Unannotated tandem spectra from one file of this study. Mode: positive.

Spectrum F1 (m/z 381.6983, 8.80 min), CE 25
#m/z,RA
60.055,3.7
70.065,9.1
72.080,2.6
112.087,6.5
116.070,2.9
120.080,7.4
158.092,6.1
175.119,14.8
181.097,3.7
241.129,3.5
287.161,4.0
305.161,2.8
322.187,4.8
330.179,16.1
330.681,4.9
342.141,2.2
350.698,2.9
351.190,4.8
359.703,100.0
360.205,31.6
360.706,5.7
381.698,14.3

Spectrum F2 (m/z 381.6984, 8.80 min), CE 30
#m/z,RA
60.055,21.5
70.065,78.0
72.080,17.0
112.087,34.2
115.086,11.6
116.070,18.8
120.080,56.9
153.066,9.5
154.086,20.5
158.092,28.6
175.119,65.3
181.097,23.8
190.097,10.6
241.130,13.6
305.161,18.4
322.187,27.6
330.179,49.6
330.681,15.9
351.190,11.3
359.703,100.0
360.205,31.7
369.224,18.5

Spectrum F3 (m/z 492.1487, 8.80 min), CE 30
#m/z,RA
70.029,28.9
72.081,100.0
84.045,11.4
102.055,25.3
129.102,6.2
169.061,6.1
187.071,11.9
236.237,6.4
240.134,46.4
266.959,13.2
268.129,19.8
301.074,50.7
307.074,10.5
321.072,8.8
330.077,15.1
337.151,9.5
359.089,26.3
376.114,11.3
390.111,9.0
469.087,9.2
474.467,10.8
492.148,14.8

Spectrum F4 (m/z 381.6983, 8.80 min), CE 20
#m/z,RA
70.065,1.2
112.087,1.4
158.092,1.8
175.119,4.4
241.129,1.2
287.161,1.8
330.179,3.9
342.140,1.7
350.698,1.3
351.190,2.1
359.703,100.0
360.205,34.5
360.706,5.6
372.693,1.5
381.698,54.5

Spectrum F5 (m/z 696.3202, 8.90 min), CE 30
#m/z,RA
70.063,59.8
127.084,66.9
155.079,85.8
181.132,12.6
209.127,19.2
213.085,18.1
231.096,46.4
252.133,9.0
284.159,10.5
310.138,50.5
312.154,10.4
321.154,12.8
367.160,83.4
368.163,7.2
369.176,25.6
397.171,12.3
409.207,7.7
438.234,66.7
439.236,6.9
448.218,18.6
466.229,100.0
467.232,13.8

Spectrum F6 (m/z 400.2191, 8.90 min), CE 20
#m/z,RA
70.065,7.2
86.097,63.7
87.100,2.0
129.055,1.3
135.003,2.9
157.134,5.2
183.113,18.4
201.123,53.9
202.127,4.3
229.118,77.4
230.122,7.0
286.164,100.0
287.166,1.9
332.948,4.0
335.117,8.4
336.120,5.8
343.677,1.1
345.224,1.5
353.127,16.7
354.131,12.3
381.315,1.3
383.330,1.8

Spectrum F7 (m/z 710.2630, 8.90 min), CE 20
#m/z,RA
166.086,21.8
223.108,17.2
230.077,73.5
259.092,31.8
316.114,14.0
334.139,23.4
342.093,23.0
352.150,39.7
359.120,100.0
443.141,10.3
453.125,19.2
460.167,13.6
463.182,11.1
470.152,13.4
471.135,35.8
481.193,16.3
488.162,96.8
489.165,11.9
510.146,13.2
528.156,16.1
545.183,30.8
710.263,15.0

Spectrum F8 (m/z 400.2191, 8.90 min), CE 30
#m/z,RA
70.065,49.7
72.081,3.5
80.948,1.9
86.097,100.0
87.100,4.0
135.003,4.1
157.134,7.3
183.113,25.8
199.108,2.3
201.124,31.5
227.103,2.6
229.118,17.8
241.002,3.4
286.164,18.7
335.116,4.3
336.120,3.8
345.225,11.9
353.127,8.1
354.130,6.1
366.177,4.9
383.204,7.2
383.331,2.1

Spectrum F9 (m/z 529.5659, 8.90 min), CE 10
#m/z,RA
529.231,0.8
529.565,100.0
529.900,81.5

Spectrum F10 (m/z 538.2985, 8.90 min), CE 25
#m/z,RA
70.064,3.9
129.101,7.6
226.154,5.3
227.102,2.4
257.124,1.7
353.223,4.3
445.721,20.0
446.223,9.4
446.724,2.6
462.281,1.9
466.271,1.7
481.277,5.3
497.721,2.2
498.304,1.9
526.621,3.1
526.954,2.1
532.295,53.8
532.625,100.0
532.959,71.3
533.292,30.0
533.626,8.1
538.298,51.3

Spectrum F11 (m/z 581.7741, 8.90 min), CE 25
#m/z,RA
70.065,17.0
86.097,11.6
155.118,1.4
173.129,10.8
183.149,14.8
201.124,12.1
211.144,11.9
280.166,3.5
298.176,2.8
383.265,1.7
433.190,1.4
437.181,1.7
449.717,7.5
450.218,3.0
472.711,1.6
481.716,100.0
482.217,40.3
482.718,10.3
525.232,7.3
525.734,3.0
566.224,2.3
572.768,2.0

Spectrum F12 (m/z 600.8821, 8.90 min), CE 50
#m/z,RA
110.060,1.9
110.096,3.2
118.086,2.4
126.091,2.5
144.102,2.1
153.102,9.8
154.086,100.0
155.089,6.4
171.113,32.7
172.097,11.3
172.116,1.8
184.121,1.8
196.144,10.1
197.128,19.5
214.155,5.3
215.139,14.1
232.165,1.6
245.150,1.6
366.250,3.1
367.233,3.9
384.260,2.5
385.244,1.5

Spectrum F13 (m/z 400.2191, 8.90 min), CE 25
#m/z,RA
70.065,26.9
86.097,100.0
87.100,3.5
132.102,1.7
157.134,7.8
183.113,27.7
184.116,2.3
199.108,2.2
201.124,51.1
202.127,3.4
227.103,2.0
229.118,41.3
230.122,3.5
241.002,2.0
286.164,77.0
335.117,6.9
336.120,5.5
345.224,7.3
353.127,13.4
354.130,9.1
366.177,1.7
383.203,3.1

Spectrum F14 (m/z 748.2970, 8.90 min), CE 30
#m/z,RA
56.050,100.0
101.071,10.2
120.048,28.0
120.081,9.4
136.076,14.4
165.070,63.2
182.081,29.3
207.113,26.0
212.103,20.3
235.108,24.3
259.075,14.6
276.101,80.3
318.145,11.7
333.123,17.5
349.151,33.7
350.134,9.6
367.161,9.7
382.143,25.6
399.170,14.0
415.162,12.2
479.160,17.6
514.197,10.1

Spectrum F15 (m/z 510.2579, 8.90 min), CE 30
#m/z,RA
56.050,14.4
70.065,7.4
74.024,14.2
75.027,10.4
84.081,44.7
86.097,8.8
101.107,8.8
102.055,13.4
129.102,45.3
149.027,6.9
166.053,100.0
171.113,18.3
213.087,21.5
242.186,14.1
259.075,10.1
277.085,50.8
295.096,18.1
329.218,27.6
397.208,12.3
445.139,9.0
463.149,8.6
481.160,6.8

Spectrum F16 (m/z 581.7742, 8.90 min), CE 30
#m/z,RA
70.065,100.0
71.069,3.0
86.097,44.5
155.118,3.9
157.097,4.4
173.129,25.0
183.149,78.8
184.153,6.2
185.092,5.3
201.124,17.4
211.144,33.2
212.148,3.5
268.166,4.7
280.166,7.8
298.176,5.1
437.181,5.9
449.717,10.7
450.218,4.4
481.716,40.7
482.217,16.9
482.718,4.4
566.224,5.7

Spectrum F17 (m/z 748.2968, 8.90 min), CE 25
#m/z,RA
56.050,75.0
120.048,36.6
148.043,10.4
165.070,29.4
182.081,21.5
207.113,7.8
212.103,10.4
235.108,13.8
259.075,7.3
276.101,100.0
333.123,18.7
349.151,34.4
350.134,13.2
367.161,29.0
382.143,32.7
399.169,28.0
479.159,18.7
497.170,21.1
503.225,8.0
510.201,14.0
514.197,38.5
567.223,14.8

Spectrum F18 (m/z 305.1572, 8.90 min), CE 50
#m/z,RA
55.933,5.5
56.964,14.3
67.053,2.9
79.053,3.1
81.069,4.4
84.959,59.1
91.053,3.3
93.069,2.8
95.084,2.9
102.969,8.6
107.084,3.0
111.868,6.4
163.885,16.8
180.887,6.1
181.895,13.9
182.838,6.2
191.880,5.5
198.898,4.4
200.966,2.9
226.893,10.8
227.894,2.6
305.157,100.0

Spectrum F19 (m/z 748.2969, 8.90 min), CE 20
#m/z,RA
56.050,56.4
120.048,43.3
148.043,17.9
276.101,93.8
333.123,13.9
349.151,27.0
350.134,16.2
367.161,76.8
382.143,48.5
399.169,34.6
479.159,11.7
497.170,27.4
510.201,67.8
511.204,9.8
514.197,100.0
515.199,14.3
549.213,11.7
550.196,22.8
567.223,58.5
684.298,11.7
730.286,11.4
748.296,45.6

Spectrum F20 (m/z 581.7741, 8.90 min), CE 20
#m/z,RA
70.065,3.3
86.097,4.1
173.129,4.8
183.149,2.4
201.124,10.2
211.144,3.2
280.165,1.9
298.176,1.6
383.266,1.7
411.260,2.2
449.717,2.0
481.716,100.0
482.217,41.8
482.717,10.3
525.232,5.7
525.733,2.5
566.224,1.1
572.768,3.5
573.270,1.9
581.774,16.0

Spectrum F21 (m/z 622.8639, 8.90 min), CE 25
#m/z,RA
154.086,1.2
172.097,3.0
184.073,3.0
622.864,100.0

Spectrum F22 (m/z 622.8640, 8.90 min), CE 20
#m/z,RA
184.073,1.8
622.864,100.0

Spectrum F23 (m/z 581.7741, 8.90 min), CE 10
#m/z,RA
201.124,0.6
481.716,7.3
482.217,2.5
482.717,0.5
581.774,100.0

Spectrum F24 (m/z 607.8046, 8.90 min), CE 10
#m/z,RA
86.096,0.5
120.065,0.6
539.267,1.3
548.274,4.1
548.775,1.6
598.798,1.9
607.804,100.0

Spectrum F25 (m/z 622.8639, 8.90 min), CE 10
#m/z,RA
622.864,100.0

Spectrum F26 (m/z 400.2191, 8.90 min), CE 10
#m/z,RA
86.097,11.0
132.102,1.4
183.113,1.1
201.123,10.9
202.127,1.1
229.118,87.4
230.122,7.2
286.164,90.7
287.166,2.8
332.947,1.4
335.116,4.3
336.120,2.2
343.677,1.7
353.127,6.9
354.131,4.0
358.133,3.6
359.136,3.7
376.143,4.3
377.146,4.5
386.103,1.0
400.219,100.0

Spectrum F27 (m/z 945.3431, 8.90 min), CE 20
#m/z,RA
244.093,71.0
268.129,13.6
316.114,15.4
345.104,52.2
356.108,11.2
373.135,64.8
430.157,15.0
431.140,13.2
448.167,32.3
457.119,13.2
474.146,45.8
480.172,14.8
498.182,39.6
586.162,21.9
594.215,12.3
603.189,33.5
612.226,34.0
661.195,14.1
678.222,27.1
723.258,16.3
741.268,100.0
742.270,14.0

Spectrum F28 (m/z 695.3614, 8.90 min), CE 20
#m/z,RA
80.947,1.5
135.002,1.7
175.118,4.7
274.103,1.7
405.142,2.0
428.140,0.7
429.122,0.6
504.211,3.1
531.288,0.8
674.319,0.8
695.361,100.0

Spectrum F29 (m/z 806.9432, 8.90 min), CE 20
#m/z,RA
80.945,4.7
82.942,1.8
132.984,1.5
135.000,5.8
184.071,0.8
385.217,0.7
481.275,1.4
498.303,3.5
499.304,0.6
797.938,3.3
798.432,15.0
798.932,8.7
799.433,2.6
806.943,100.0

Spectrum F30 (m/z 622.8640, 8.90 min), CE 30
#m/z,RA
154.086,3.4
171.112,0.6
172.096,3.5
184.073,3.1
215.138,0.6
622.864,100.0

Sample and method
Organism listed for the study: Homo sapiens
Project: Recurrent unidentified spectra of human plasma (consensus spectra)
